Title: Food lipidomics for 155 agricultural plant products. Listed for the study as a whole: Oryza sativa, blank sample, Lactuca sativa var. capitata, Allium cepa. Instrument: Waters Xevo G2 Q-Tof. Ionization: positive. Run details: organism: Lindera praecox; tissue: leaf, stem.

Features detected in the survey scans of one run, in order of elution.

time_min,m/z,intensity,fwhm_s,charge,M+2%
0.06,170.1309,4.6e2,5,-,-
0.08,149.9326,8.2e2,2,-,-
0.09,171.1486,7.2e2,2,-,-
0.09,128.1060,3.5e2,4,-,-
0.09,146.9795,5.3e2,1,-,-
0.12,188.9579,5.9e2,2,-,-
0.13,190.9570,5.2e2,2,-,-
0.15,182.9873,3.4e2,3,-,-
0.15,155.9775,3.1e2,3,-,-
0.16,169.1293,3.9e2,2,-,-
0.17,190.9597,4.2e2,2,-,-
0.18,188.9591,7.0e2,4,-,-
0.18,216.0380,2.8e2,2,-,-
0.20,147.9372,3.3e2,2,-,-
0.21,170.1283,3.9e2,6,-,-
0.23,180.1039,1.8e3,8,-,-
0.23,190.9562,3.6e2,3,-,-
0.24,499.1236,1.2e3,12,-,-
0.24,177.0553,1.1e3,10,-,-
0.24,1151.2348,8.7e2,8,-,-
0.24,184.0818,8.0e2,6,-,-
0.28,165.0927,1.6e3,8,-,-
0.28,137.0618,1.5e3,10,-,-
0.28,302.1648,1.4e3,7,-,-
0.28,136.0612,1.4e3,7,-,-
0.28,355.1045,1.3e3,15,-,-
0.28,127.0397,1.1e3,10,-,-
0.31,194.0829,1.7e3,7,-,-
0.31,191.1433,9.7e2,15,-,-
0.31,440.1349,9.2e2,10,-,-
0.31,163.0633,8.2e2,11,-,-
0.31,169.1232,6.1e2,11,-,-
0.35,249.0589,9.1e2,7,-,-
0.35,171.1495,9.1e2,18,-,-
0.35,153.1285,6.2e2,13,-,-
0.35,167.0721,5.9e2,12,-,-
0.39,276.0675,1.7e3,8,-,-
0.39,217.1592,1.7e3,6,-,-
0.39,665.4035,1.3e3,11,-,-
0.39,356.1523,1.2e3,15,-,-
0.39,166.0526,1.2e3,14,-,-
0.39,284.1006,5.1e2,9,-,-
0.39,171.1366,3.2e2,12,-,-
0.42,177.0918,4.0e2,11,-,-
0.42,178.0845,3.4e2,13,-,-
0.46,187.0749,1.6e3,13,-,-
0.46,389.1808,6.1e2,13,-,-
0.46,151.1126,4.4e2,15,-,-
0.46,324.1297,3.9e2,11,-,-
0.49,177.1646,7.4e2,12,-,-
0.52,135.1185,1.3e3,20,-,-
0.52,159.1188,1.1e3,14,-,-
0.52,119.0861,9.8e2,11,-,-
0.52,181.1209,9.7e2,13,-,-
0.52,223.1684,6.8e2,19,-,-
0.56,588.2965,7.7e2,16,-,-
0.60,586.2765,7.4e2,16,-,-
0.60,145.1028,6.2e2,17,-,-
0.60,537.4229,5.9e2,10,-,-
0.63,307.0977,1.9e3,12,-,-
0.63,399.1437,1.3e3,18,-,-
0.63,147.9329,1.3e3,10,-,-
0.63,221.0824,1.1e3,14,-,-
0.63,305.1775,9.8e2,10,-,-
0.63,356.2603,6.8e2,14,-,-
0.63,358.2766,4.2e2,8,-,-
0.63,369.1227,3.8e2,10,-,-
0.63,354.1153,3.4e2,18,-,-
0.63,155.9807,3.3e2,14,-,-
0.66,177.0555,1.2e3,16,-,-
0.66,190.9571,4.6e2,12,-,-
0.66,293.0758,3.8e2,17,-,-
0.66,293.2145,3.3e2,12,-,-
0.70,257.1559,1.7e3,16,-,-
0.70,442.1664,1.2e3,10,-,-
0.70,188.9586,1.0e3,12,-,-
0.70,181.0530,9.3e2,14,-,-
0.70,538.4215,9.2e2,10,-,-
0.70,197.0004,3.9e2,25,-,-
0.73,614.2750,1.4e3,20,-,-
0.73,244.2099,8.0e2,10,-,-
0.76,207.1034,8.1e2,11,-,-
0.76,221.2282,7.4e2,8,-,-
0.79,279.1942,1.2e3,13,-,-
0.79,221.1554,1.1e3,16,-,-
0.79,265.1963,2.9e2,8,-,-
0.82,288.2878,3.5e2,16,-,-
0.82,301.2152,2.8e2,19,-,-
0.86,353.0994,1.5e3,12,-,-
0.86,206.1968,7.6e2,12,-,-
0.86,159.1194,7.5e2,8,-,-
0.86,139.1145,5.5e2,28,-,-
0.86,173.1298,3.4e2,15,-,-
0.89,261.1844,1.6e3,12,-,-
0.89,165.1287,1.5e3,12,-,-
0.89,137.1341,1.2e3,28,-,-
0.89,189.1641,9.4e2,12,-,-
0.89,301.1799,6.4e2,13,-,-
0.89,483.4004,4.9e2,14,-,-
0.89,230.2492,4.3e2,6,-,-
0.89,262.1839,3.4e2,13,-,-
0.93,153.1293,1.1e3,11,-,-
0.93,459.3788,9.0e2,11,-,-
0.93,217.1960,5.4e2,10,-,-
0.93,404.1811,4.6e2,13,-,-
0.93,145.1021,4.3e2,10,-,-
0.93,204.1397,4.1e2,9,-,-
0.96,259.1690,1.4e3,17,-,-
0.96,153.1269,1.2e3,14,-,-
0.96,181.1239,9.2e2,9,-,-
0.96,203.1150,5.9e2,10,-,-
0.96,151.1093,3.3e2,16,-,-
0.99,324.2155,5.0e2,6,-,-
1.02,890.4889,5.6e2,12,-,-
1.02,277.1756,4.8e2,29,-,-
1.02,111.0932,3.0e2,13,-,-
1.04,244.2059,9.8e2,9,-,-
1.04,304.1656,6.6e2,9,-,-
1.04,323.2047,6.0e2,7,-,-
1.04,237.1849,5.5e2,6,-,-
1.04,111.1184,4.3e2,24,-,-
1.04,163.0398,3.3e2,11,-,-
1.06,261.1798,1.3e3,9,-,-
1.06,585.2894,8.6e2,5,-,-
1.06,262.2193,8.0e2,11,-,-
1.06,583.2917,7.7e2,6,-,-
1.06,386.1268,6.1e2,13,-,-
1.06,615.2761,5.5e2,6,-,-
1.06,177.0567,4.3e2,9,-,-
1.06,170.1242,3.5e2,9,-,-
1.06,270.2428,3.4e2,9,-,-
1.08,345.0973,6.8e2,7,-,-
1.08,407.1945,5.1e2,6,-,-
1.08,388.1175,4.1e2,9,-,-
1.08,147.9265,3.5e2,9,-,-
1.08,890.4781,3.3e2,5,-,-
1.10,284.2599,4.8e2,10,-,-
1.10,111.0885,4.1e2,6,-,-
1.10,873.4907,3.2e2,19,-,-
1.12,353.0979,1.4e3,4,1,-
1.12,342.1493,4.9e2,9,-,-
1.12,155.9757,3.2e2,7,-,-
1.14,190.9564,4.7e2,4,-,-
1.15,399.1390,7.3e2,7,-,-
1.17,406.1975,9.0e2,5,-,-
1.17,197.0007,5.0e2,12,-,-
1.17,452.2476,3.0e2,3,-,-
1.17,353.1037,1.1e3,1,-,-
1.17,602.4097,4.5e2,6,-,-
1.18,291.1563,7.2e2,1,-,-
1.18,303.1887,2.9e2,4,-,-
1.18,407.2034,2.8e2,6,-,-
1.19,293.2134,3.7e2,9,-,-
1.19,181.1240,2.9e2,7,-,-
1.20,450.2234,4.2e2,7,-,-
1.20,453.2995,3.6e2,7,-,-
1.20,572.2883,2.9e2,3,-,-
1.21,373.2493,6.1e2,9,-,-
1.21,275.1976,5.2e2,9,-,-
1.21,874.5007,3.1e2,11,-,-
1.21,530.2194,2.9e2,5,-,-
1.22,119.0856,8.6e2,4,-,-
1.22,161.1286,7.2e2,7,-,-
1.22,293.2070,7.0e2,6,-,-
1.22,278.2182,7.0e2,4,-,-
1.22,237.1882,5.3e2,7,-,-
1.22,107.0866,4.3e2,7,-,-
1.22,586.3059,3.6e2,5,-,-
1.23,695.3965,4.5e2,4,-,-
1.23,129.1035,4.3e2,5,-,-
1.23,109.1019,4.0e2,4,-,-
1.23,700.3551,3.2e2,5,-,-
1.23,317.2854,3.0e2,4,-,-
1.26,353.2609,1.0e3,5,-,-
1.26,133.1017,9.3e2,7,-,-
1.26,121.1016,9.2e2,7,-,-
1.26,239.2006,8.8e2,8,-,-
1.26,353.0994,7.8e2,6,-,-
1.26,163.1477,5.1e2,12,-,-
1.26,105.0661,3.8e2,4,-,-
1.27,694.4078,1.3e3,4,-,-
1.29,170.1275,1.0e3,7,-,-
1.29,167.0345,6.8e2,6,-,-
1.29,191.0688,4.6e2,6,-,-
1.29,872.4760,3.8e2,6,-,-
1.31,209.0803,1.2e3,6,-,-
1.33,873.4846,6.1e2,6,-,-
1.33,249.0927,2.9e2,4,-,-
1.33,265.1411,9.9e2,6,-,-
1.33,219.1762,5.2e2,3,-,-
1.33,357.3140,3.1e2,6,-,-
1.34,266.1188,6.7e2,20,1,-
1.34,191.0735,4.2e2,4,-,-
1.34,144.9823,3.1e2,4,-,-
1.35,221.1933,9.0e2,3,-,-
1.35,316.3188,2.9e2,12,-,-
1.36,282.2187,1.1e3,6,-,-
1.36,354.1023,3.5e2,2,-,-
1.36,385.1690,3.3e2,4,-,-
1.37,260.1733,1.0e3,4,-,-
